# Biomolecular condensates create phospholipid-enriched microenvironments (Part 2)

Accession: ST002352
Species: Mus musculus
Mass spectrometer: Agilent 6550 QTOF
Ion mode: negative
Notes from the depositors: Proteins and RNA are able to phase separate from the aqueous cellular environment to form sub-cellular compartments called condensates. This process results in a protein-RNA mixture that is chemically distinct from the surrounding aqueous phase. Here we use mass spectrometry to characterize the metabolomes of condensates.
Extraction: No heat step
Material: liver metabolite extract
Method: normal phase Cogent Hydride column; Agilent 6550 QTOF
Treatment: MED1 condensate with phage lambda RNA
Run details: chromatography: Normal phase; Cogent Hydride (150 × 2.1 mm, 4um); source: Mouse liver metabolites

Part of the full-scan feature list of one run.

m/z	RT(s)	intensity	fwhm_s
192.034	1576	2.5e4	11
232.048	1576	2.5e4	13
223.008	1576	2.4e4	32
173.027	1576	2.2e4	10
163.041	1576	2.0e4	12
237.039	1576	1.8e4	8
222.011	1576	1.7e4	24
236.042	1576	1.5e4	6
191.035	1576	1.4e4	11
177.014	1576	1.3e4	9
176.021	1576	1.2e4	9
147.031	1576	1.2e4	11
388.979	1576	1.2e4	4
215.042	1576	1.0e4	7
231.051	1576	9.9e3	8
235.043	1576	9.8e3	7
276.996	1576	8.8e3	14
659.085	1576	7.6e3	4
172.029	1576	7.2e3	8
275.058	1576	6.4e3	5
132.014	1576	5.3e3	5
205.052	1576	4.2e3	5
142.976	1580	1.2e4	7
228.136	1581	4.5e4	4
744.853	1581	4.3e4	4
550.898	1581	3.1e4	4
648.875	1581	3.0e4	4
842.830	1581	2.6e4	4
746.851	1581	2.4e4	4
61.017	1581	2.1e4	55
436.979	1581	1.8e4	7
336.972	1581	1.8e4	6
434.948	1581	1.5e4	5
238.995	1581	1.4e4	7
532.925	1581	1.0e4	9
438.980	1581	8.6e3	6
171.007	1581	8.0e3	7
73.029	1581	5.7e3	14
404.951	1582	3.9e4	16
502.928	1582	2.3e4	13
698.882	1582	1.2e4	11
796.859	1582	1.1e4	9
406.951	1582	9.0e3	16
894.835	1582	8.4e3	5
700.881	1582	6.4e3	8
798.857	1582	6.3e3	5
504.927	1582	5.9e3	10
440.992	1582	4.9e3	12
600.905	1583	1.6e4	12
103.024	1585	2.2e4	114
42.002	1587	2.3e4	143
164.042	1587	2.0e4	99
44.998	1587	1.1e4	43
176.059	1587	7.2e3	6
810.909	1587	6.6e3	6
178.004	1587	6.6e3	7
118.036	1587	6.5e3	9
848.864	1587	5.2e3	6
368.997	1588	1.4e4	27
179.001	1588	1.3e4	51
772.953	1588	1.3e4	10
832.891	1588	6.0e3	6
225.004	1588	5.8e3	8
426.984	1588	4.6e3	4
162.043	1589	1.9e4	110
176.999	1589	1.2e4	12
368.000	1589	1.0e4	20
774.952	1589	6.2e3	6
486.955	1589	6.1e3	8
161.047	1589	5.9e3	8
127.002	1589	5.8e3	8
171.103	1589	4.4e3	4
280.048	1590	1.6e4	88
734.997	1590	1.5e4	16
343.055	1590	9.5e3	25
756.979	1591	6.6e3	9
719.023	1592	8.1e3	15
206.050	1592	7.2e3	12
163.988	1592	6.4e3	10
343.005	1592	5.9e3	9
697.041	1593	2.5e4	27
388.979	1593	1.0e4	18
188.040	1593	7.6e3	17
319.065	1593	6.9e3	11
215.042	1594	1.3e4	67
171.070	1594	6.6e3	8
320.061	1595	8.9e3	20
92.996	1595	6.8e3	16
287.037	1596	1.8e4	95
989.131	1596	1.4e4	35
299.004	1596	7.9e3	14
1027.087	1596	6.9e3	11
222.019	1597	1.2e4	46
278.052	1597	9.0e3	13
209.992	1597	8.8e3	17
351.022	1598	2.9e4	64
353.034	1598	1.3e4	78
202.999	1598	8.2e3	13
269.011	1598	6.8e3	14
681.067	1599	1.6e4	37
201.024	1600	8.6e3	18
268.014	1600	7.6e3	21
88.988	1600	7.4e3	16
338.021	1600	6.5e3	13
661.086	1601	9.9e3	29
152.019	1601	7.9e3	15
207.047	1602	8.8e3	27
153.014	1603	1.0e4	19
153.003	1603	9.7e3	8
365.017	1603	8.3e3	24
366.013	1604	1.3e4	61
139.998	1604	1.1e4	50
172.030	1605	1.2e4	51
190.038	1605	9.6e3	32
278.049	1605	8.8e3	8
358.996	1605	7.9e3	26
348.059	1608	1.4e4	59
281.045	1609	1.4e4	69
351.046	1610	2.1e4	99
215.066	1610	1.1e4	29
259.002	1610	9.1e3	32
403.102	1610	8.5e3	7
358.037	1610	8.1e3	20
357.039	1611	8.7e3	27
332.042	1613	2.1e4	135
192.992	1613	1.1e4	34
210.988	1613	1.0e4	43
207.995	1614	1.5e4	74
164.986	1616	1.1e4	42
276.994	1617	1.6e4	130
952.179	1617	1.4e4	61
235.041	1618	2.6e4	134
279.049	1618	1.3e4	63
973.156	1620	1.9e4	74
333.038	1620	1.2e4	56
953.177	1620	1.0e4	30
223.010	1622	1.5e4	45
161.021	1622	1.0e4	39
295.012	1622	1.5e4	90
294.984	1622	1.3e4	72
323.003	1622	1.1e4	43
253.999	1622	1.1e4	36
283.264	1622	9.9e3	65
180.991	1623	1.1e4	50
120.035	1626	1.6e4	127
88.988	1626	1.0e4	20
289.032	1629	1.6e4	98
189.020	1630	1.2e4	49
308.999	1631	1.0e4	70
253.998	1632	1.0e4	7
196.027	1633	1.2e4	50
192.992	1633	1.2e4	22
251.007	1635	1.1e4	52
355.028	1636	1.7e4	104
674.041	1636	1.4e4	76
190.020	1637	1.4e4	56
87.009	1637	1.1e4	7
254.994	1638	1.2e4	63
339.019	1642	1.6e4	95
316.044	1642	1.3e4	76
326.989	1644	1.3e4	68
197.023	1645	1.2e4	62
153.012	1648	1.4e4	67
289.271	1650	1.4e4	12
279.050	1653	1.3e4	8
223.011	1660	1.6e4	55
980.016	1662	1.7e4	136
142.994	1662	1.5e4	84
346.000	1662	1.3e4	84
289.269	1667	1.6e4	7
391.008	1674	1.4e4	16
234.027	1676	1.8e4	114
674.041	1679	1.3e4	6
275.058	1685	1.7e4	114
957.183	1685	1.6e4	87
164.042	1694	1.5e4	14
351.048	1695	1.6e4	19
289.274	1697	1.8e4	10
430.094	1698	1.7e4	102
164.042	1708	1.5e4	7
289.279	1709	1.9e4	5
140.995	1712	1.8e4	135
235.043	1714	2.3e4	17
231.051	1714	1.7e4	134
275.058	1717	1.5e4	12
289.275	1727	2.0e4	17
